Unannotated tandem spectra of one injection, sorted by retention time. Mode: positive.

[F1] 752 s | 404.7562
strong (>30%): 158.9956 282.2781 326.2355 354.2289 377.7596 386.7669 387.2659
medium (5-30%): 184.0673 265.1931 305.7349

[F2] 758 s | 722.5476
strong (>30%): 542.4902 666.4816
medium (5-30%): 146.9818 184.0732 502.4979 503.4955 520.5084 543.4920 667.4824 722.5471

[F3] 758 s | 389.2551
strong (>30%): 162.9455 180.9571 240.0294 264.2674 362.2587 362.7571 371.2632
medium (5-30%): 136.9321 198.9698 341.7280

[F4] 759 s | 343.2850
strong (>30%): 124.9994 184.0736 264.2693
medium (5-30%): 166.0646 185.0743 265.2708
weak (<5%): 96.0816 159.0788 201.1265 257.2784

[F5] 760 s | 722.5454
strong (>30%): 542.4898 666.4827
medium (5-30%): 146.9816 184.0740 280.2623 502.4953 520.5089 543.4930 667.4835 722.5436

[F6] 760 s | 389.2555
strong (>30%): 136.9308 162.9473 180.9558 184.0747 198.9687 258.0449 264.2684 362.2611 371.2636 371.7635

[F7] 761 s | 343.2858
strong (>30%): 184.0742 264.2677
medium (5-30%): 124.9997 185.0733 265.2703
weak (<5%): 96.0784 107.0882 109.0991 166.0640 256.2635

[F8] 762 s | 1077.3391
strong (>30%): 666.4766 725.5536 726.5560
medium (5-30%): 184.0733 542.4904 667.4842 722.5498 723.0461 727.5633 1074.8391

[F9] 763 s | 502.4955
strong (>30%): 184.0729 264.2682 265.2721 362.2560
medium (5-30%): 165.1090 198.9740 258.0142 278.1750 312.9109 371.2642

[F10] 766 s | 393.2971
strong (>30%): 162.9465 180.9597 264.2653 393.2964
medium (5-30%): 136.9269 184.0743 198.9694 362.2522 371.2639 372.2707

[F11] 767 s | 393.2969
strong (>30%): 393.2956
medium (5-30%): 149.0220 162.9457 180.9579 184.0757 198.9646 248.1522 264.2651 362.2582 371.2651

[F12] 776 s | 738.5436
strong (>30%): 184.0731 738.5461
medium (5-30%): 313.2720 597.4835 598.4875
weak (<5%): 137.1274 185.0770 312.2593 355.2025 599.4953

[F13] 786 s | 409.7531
strong (>30%): 341.1796 342.1744
medium (5-30%): 125.0014 128.1019 163.0158 164.0207 184.0731 204.0525 331.2155 359.1896

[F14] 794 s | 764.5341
strong (>30%): 184.0736
medium (5-30%): 185.0753 623.5017 624.5032 625.5124
weak (<5%): 125.0001

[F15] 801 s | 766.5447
strong (>30%): 184.0738 625.5176
medium (5-30%): 339.2902 626.5163 627.5247
weak (<5%): 185.0778 203.1778 330.2777 340.2897 623.4977

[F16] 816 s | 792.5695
strong (>30%): 184.0735
medium (5-30%): 146.9825 651.5317 652.5370
weak (<5%): 124.9994 185.0750 341.3037 610.5734 653.5418 731.4927

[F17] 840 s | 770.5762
strong (>30%): 184.0735
medium (5-30%): 185.0760 341.3058 627.5343 628.5366 629.5496 630.5518 768.6012
weak (<5%): 203.1797 342.3134

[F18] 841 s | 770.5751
strong (>30%): 184.0740
medium (5-30%): 341.3040 627.5322 628.5363 629.5455 630.5574
weak (<5%): 124.9996 159.1191 185.0774 768.5692

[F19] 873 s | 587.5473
strong (>30%): 587.5466
weak (<5%): 191.0033 288.9492 308.2919 318.1645 378.1750 418.0501 538.7095 578.5134 585.8627

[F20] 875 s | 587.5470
strong (>30%): 587.5481
weak (<5%): 190.9646 264.2598 274.9713 285.9461 398.9807 433.3200 503.4695 511.2290 585.5250

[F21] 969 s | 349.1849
strong (>30%): 349.1818
medium (5-30%): 157.1021 171.9687 203.9108 253.0929 261.1441 278.1954 286.1451 294.1384 347.3497

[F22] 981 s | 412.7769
strong (>30%): 319.1926 337.2045
medium (5-30%): 124.9996 163.0159 184.0734 320.2000 323.2257 338.2083 341.2364 355.2135

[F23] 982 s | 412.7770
strong (>30%): 319.1945 337.2054
medium (5-30%): 162.9460 163.0165 320.1977 323.2273 338.2080 339.2182 341.2348 359.2465

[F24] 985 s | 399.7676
strong (>30%): 115.9612 133.9700 295.1916 313.2046 319.1948 321.2087 331.2177 339.2185
medium (5-30%): 184.0717 314.2043

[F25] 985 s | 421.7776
strong (>30%): 124.9986 163.0161 313.2025 321.2105 333.1484 335.1643 336.1697 341.2398 343.1948 367.1941

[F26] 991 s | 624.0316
strong (>30%): 622.0287
medium (5-30%): 540.0054
weak (<5%): 393.9710 413.9754 415.9729 455.9844 475.9927 477.9893 541.0077 558.0159

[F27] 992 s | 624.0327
strong (>30%): 622.0284
medium (5-30%): 477.9891 540.0047 558.0162
weak (<5%): 393.9698 413.9770 455.9863 475.9920 541.0072 624.0338

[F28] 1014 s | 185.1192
strong (>30%): 97.9669 98.9613 116.9709
medium (5-30%): 100.9566 101.9486 118.9667 126.9675 128.9390 128.9623 141.9566

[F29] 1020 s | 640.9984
strong (>30%): 212.0058 308.8152 348.9933 400.8341 470.7666 602.0211 603.0197 620.9728 622.0315 637.9943

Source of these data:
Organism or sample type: Mus musculus
MS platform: maXis
Preparation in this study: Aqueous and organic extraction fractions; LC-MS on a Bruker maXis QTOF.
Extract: aqueous
Data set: Mouse dataset
